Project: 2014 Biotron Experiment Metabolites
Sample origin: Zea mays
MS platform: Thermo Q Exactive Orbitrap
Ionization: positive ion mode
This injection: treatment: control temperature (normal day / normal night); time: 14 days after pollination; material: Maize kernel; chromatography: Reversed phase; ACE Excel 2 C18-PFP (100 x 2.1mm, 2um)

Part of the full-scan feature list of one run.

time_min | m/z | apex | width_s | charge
16.00 | 98.985 | 1.2e5 | 5 | -
16.01 | 617.515 | 7.4e5 | 25 | 1
16.01 | 123.092 | 2.7e5 | 121 | -
16.01 | 801.549 | 5.5e5 | 26 | 1
16.01 | 797.596 | 2.4e5 | 32 | -
16.01 | 773.589 | 1.2e5 | 144 | -
16.05 | 89.507 | 3.7e5 | 2 | -
16.05 | 90.507 | 1.0e5 | 4 | -
16.05 | 98.985 | 1.2e5 | 10 | -
16.10 | 798.598 | 1.3e5 | 75 | -
16.11 | 84.045 | 1.4e5 | 7 | -
16.13 | 83.069 | 1.7e5 | 6 | -
16.13 | 102.034 | 5.6e5 | 3 | -
16.15 | 185.092 | 2.2e5 | 218 | -
16.19 | 89.507 | 3.7e5 | 8 | -
16.19 | 84.045 | 1.3e5 | 4 | -
16.19 | 83.053 | 1.9e5 | 7 | -
16.20 | 83.081 | 2.0e5 | 10 | -
16.20 | 83.040 | 1.5e5 | 9 | -
16.21 | 143.082 | 3.0e5 | 198 | -
16.23 | 98.985 | 1.1e5 | 4 | -
16.23 | 90.507 | 1.0e5 | 6 | -
16.24 | 83.041 | 2.0e5 | 16 | -
16.25 | 89.507 | 3.5e5 | 2 | -
16.25 | 102.034 | 5.1e5 | 7 | -
16.25 | 315.253 | 3.4e5 | 12 | 1
16.27 | 89.507 | 3.4e5 | 7 | -
16.27 | 83.080 | 1.2e5 | 6 | -
16.28 | 637.304 | 1.5e5 | 5 | 1
16.28 | 654.332 | 1.1e5 | 5 | -
16.28 | 430.390 | 1.3e5 | 8 | -
16.29 | 256.263 | 9.2e5 | 5 | 1
16.32 | 84.045 | 1.4e5 | 17 | -
16.33 | 127.112 | 1.3e5 | 6 | -
16.35 | 83.069 | 1.9e5 | 10 | -
16.35 | 83.053 | 1.9e5 | 4 | -
16.36 | 83.081 | 2.0e5 | 10 | -
16.37 | 102.034 | 5.1e5 | 6 | -
16.38 | 89.507 | 3.2e5 | 1 | -
16.39 | 781.558 | 1.7e5 | 59 | -
16.42 | 452.240 | 2.8e5 | 83 | -
16.43 | 89.507 | 3.3e5 | 3 | -
16.43 | 98.985 | 1.1e5 | 11 | -
16.47 | 86.097 | 1.1e5 | 11 | -
16.49 | 102.034 | 5.6e5 | 8 | -
16.49 | 89.507 | 3.4e5 | 3 | -
16.51 | 435.233 | 7.4e5 | 85 | -
16.51 | 98.985 | 1.1e5 | 2 | -
16.52 | 98.513 | 4.0e5 | 27 | -
16.52 | 89.507 | 2.9e5 | 1 | -
16.55 | 102.034 | 5.4e5 | 2 | -
16.56 | 98.985 | 1.1e5 | 2 | -
16.56 | 84.045 | 1.4e5 | 2 | -
16.58 | 798.094 | 1.2e5 | 52 | -
16.59 | 98.985 | 9.9e4 | 2 | -
16.62 | 84.045 | 1.4e5 | 6 | -
16.62 | 89.507 | 3.3e5 | 6 | -
16.62 | 98.985 | 1.1e5 | 2 | -
16.63 | 102.034 | 5.8e5 | 2 | -
16.63 | 800.618 | 1.7e5 | 128 | -
16.63 | 83.081 | 2.4e5 | 3 | -
16.65 | 812.617 | 3.5e5 | 136 | -
16.65 | 89.507 | 3.4e5 | 2 | -
16.71 | 102.034 | 5.6e5 | 3 | -
16.72 | 84.045 | 1.5e5 | 5 | -
16.72 | 98.513 | 2.7e5 | 2 | -
16.73 | 84.058 | 4.1e5 | 37 | -
16.73 | 86.097 | 1.5e5 | 5 | -
16.75 | 89.507 | 3.3e5 | 5 | -
16.75 | 86.097 | 1.3e5 | 5 | -
16.77 | 89.507 | 3.5e5 | 1 | -
16.77 | 780.554 | 3.6e5 | 57 | -
16.78 | 420.764 | 2.3e5 | 161 | -
16.78 | 102.034 | 6.0e5 | 2 | -
16.79 | 83.041 | 2.7e5 | 4 | -
16.79 | 83.077 | 1.4e5 | 4 | -
16.79 | 101.044 | 1.2e5 | 4 | -
16.81 | 122.547 | 4.0e5 | 27 | -
16.81 | 83.081 | 2.8e5 | 2 | -
16.81 | 95.061 | 1.8e5 | 10 | -
16.81 | 84.045 | 1.8e5 | 10 | -
16.82 | 89.507 | 2.9e5 | 2 | -
16.82 | 102.034 | 5.5e5 | 2 | -
16.82 | 130.534 | 2.9e5 | 23 | -
16.83 | 112.113 | 1.1e5 | 62 | -
16.84 | 101.061 | 1.5e5 | 8 | -
16.84 | 89.507 | 3.0e5 | 3 | -
16.85 | 101.098 | 1.2e5 | 3 | -
16.85 | 772.584 | 2.4e5 | 154 | -
16.86 | 102.034 | 5.5e5 | 4 | -
16.86 | 814.633 | 2.0e5 | 115 | 1
16.86 | 801.620 | 9.8e4 | 106 | -
16.86 | 810.596 | 4.3e5 | 128 | -
16.86 | 742.573 | 1.5e5 | 138 | -
16.86 | 741.528 | 1.4e5 | 12 | -
16.86 | 813.685 | 1.2e5 | 129 | -
16.87 | 84.058 | 4.9e5 | 10 | -
16.87 | 123.092 | 3.2e5 | 58 | -
16.87 | 106.040 | 1.1e5 | 19 | -
16.88 | 111.092 | 5.3e5 | 77 | -
16.88 | 782.568 | 1.6e5 | 158 | -
16.88 | 207.124 | 1.0e5 | 142 | -
16.88 | 166.109 | 9.8e4 | 46 | -
16.89 | 94.066 | 1.6e5 | 88 | -
16.89 | 86.097 | 1.1e5 | 2 | -
16.89 | 740.524 | 2.9e5 | 12 | -
16.90 | 789.614 | 5.4e5 | 117 | 1
16.90 | 212.119 | 2.3e5 | 132 | -
16.90 | 89.507 | 3.1e5 | 4 | -
16.90 | 746.605 | 1.5e5 | 118 | -
16.90 | 158.964 | 1.5e5 | 26 | -
16.90 | 100.113 | 9.7e4 | 28 | -
16.91 | 102.034 | 5.3e5 | 3 | -
16.91 | 98.985 | 1.0e5 | 2 | -
16.92 | 247.167 | 6.6e5 | 109 | -
16.93 | 770.610 | 1.9e5 | 23 | 1
16.93 | 144.113 | 1.3e5 | 114 | -
16.93 | 82.027 | 1.0e5 | 29 | -
16.93 | 83.053 | 3.1e5 | 8 | -
16.93 | 83.041 | 2.9e5 | 7 | -
16.93 | 845.656 | 2.6e5 | 26 | -
16.93 | 813.620 | 2.0e5 | 128 | -
16.93 | 811.604 | 1.6e5 | 155 | -
16.93 | 101.061 | 1.6e5 | 6 | -
16.93 | 83.072 | 1.1e5 | 8 | -
16.94 | 809.585 | 1.2e6 | 81 | -
16.94 | 489.361 | 2.9e5 | 8 | 1
16.94 | 132.003 | 3.2e5 | 21 | -
16.96 | 83.041 | 2.0e5 | 2 | -
16.96 | 511.342 | 1.8e5 | 7 | -
16.96 | 72.082 | 1.7e5 | 20 | -
16.96 | 102.034 | 5.4e5 | 3 | -
16.96 | 809.086 | 1.3e5 | 34 | -
16.97 | 102.067 | 3.2e5 | 23 | 1
16.97 | 83.069 | 2.4e5 | 6 | -
16.97 | 84.045 | 1.7e5 | 2 | -
16.97 | 101.099 | 1.3e5 | 13 | -
16.97 | 146.980 | 8.9e5 | 151 | -
16.97 | 844.654 | 5.6e5 | 23 | -
16.97 | 876.569 | 1.9e5 | 42 | 1
16.97 | 101.083 | 1.2e5 | 18 | -
16.98 | 165.114 | 4.6e5 | 92 | -
16.98 | 119.082 | 1.8e5 | 25 | -
16.99 | 226.952 | 2.1e5 | 28 | -
16.99 | 89.507 | 2.9e5 | 3 | -
17.00 | 84.058 | 5.0e5 | 5 | -
17.00 | 74.097 | 2.3e5 | 23 | -
17.00 | 129.102 | 1.1e5 | 29 | -
17.00 | 106.046 | 6.2e5 | 20 | -
17.00 | 102.069 | 2.4e5 | 21 | -
17.00 | 115.087 | 1.8e5 | 37 | -
17.00 | 126.103 | 1.6e5 | 35 | -
17.01 | 110.072 | 4.8e5 | 119 | -
17.01 | 127.087 | 1.4e5 | 87 | -
17.02 | 122.072 | 1.8e6 | 10 | -
17.02 | 100.040 | 1.1e6 | 2 | -
17.02 | 117.066 | 1.0e6 | 2 | -
17.02 | 72.045 | 5.3e5 | 5 | -
17.02 | 138.103 | 2.9e5 | 9 | -
17.02 | 154.098 | 2.8e5 | 4 | -
17.02 | 194.117 | 2.8e5 | 4 | -
17.02 | 169.085 | 2.6e5 | 2 | -
17.02 | 139.074 | 2.5e5 | 3 | -
17.02 | 181.109 | 2.3e5 | 4 | -
17.02 | 141.066 | 2.1e5 | 5 | -
17.02 | 86.061 | 2.0e5 | 4 | -
17.02 | 167.105 | 1.6e5 | 2 | -
17.02 | 125.085 | 1.2e5 | 3 | -
17.02 | 181.085 | 1.2e5 | 2 | -
17.02 | 85.053 | 1.0e5 | 2 | -
17.02 | 96.069 | 1.5e6 | 4 | 1
17.02 | 98.072 | 1.2e6 | 3 | 1
17.02 | 136.087 | 7.8e5 | 4 | 1
17.02 | 114.069 | 2.2e5 | 3 | -
17.03 | 136.074 | 1.4e5 | 4 | -
17.03 | 76.040 | 1.2e5 | 3 | -
17.03 | 177.114 | 1.1e5 | 3 | -
17.03 | 97.053 | 4.8e5 | 3 | 1
17.03 | 74.061 | 4.6e5 | 4 | -
17.03 | 129.066 | 1.3e5 | 4 | -
17.04 | 123.056 | 1.3e6 | 3 | -
17.04 | 165.090 | 9.9e5 | 5 | -
17.04 | 148.087 | 9.5e5 | 7 | -
17.04 | 136.051 | 5.8e5 | 5 | 1
17.04 | 80.050 | 3.0e5 | 8 | -
17.04 | 233.127 | 1.9e5 | 4 | -
17.04 | 135.067 | 1.1e5 | 4 | -
17.05 | 110.048 | 1.8e6 | 5 | 1
17.05 | 97.077 | 1.0e6 | 6 | 1
17.05 | 92.038 | 1.0e6 | 2 | -
17.05 | 84.045 | 6.2e5 | 7 | 1
17.05 | 110.072 | 4.9e5 | 2 | -
17.05 | 150.103 | 1.5e5 | 7 | -
17.05 | 149.095 | 1.7e6 | 10 | -
17.05 | 164.106 | 2.9e5 | 4 | -
17.06 | 96.056 | 1.7e6 | 6 | 1
17.06 | 189.114 | 7.2e5 | 6 | 1
17.06 | 150.090 | 3.2e5 | 5 | -
17.07 | 109.064 | 7.0e5 | 6 | 1
17.07 | 191.093 | 5.1e5 | 6 | -
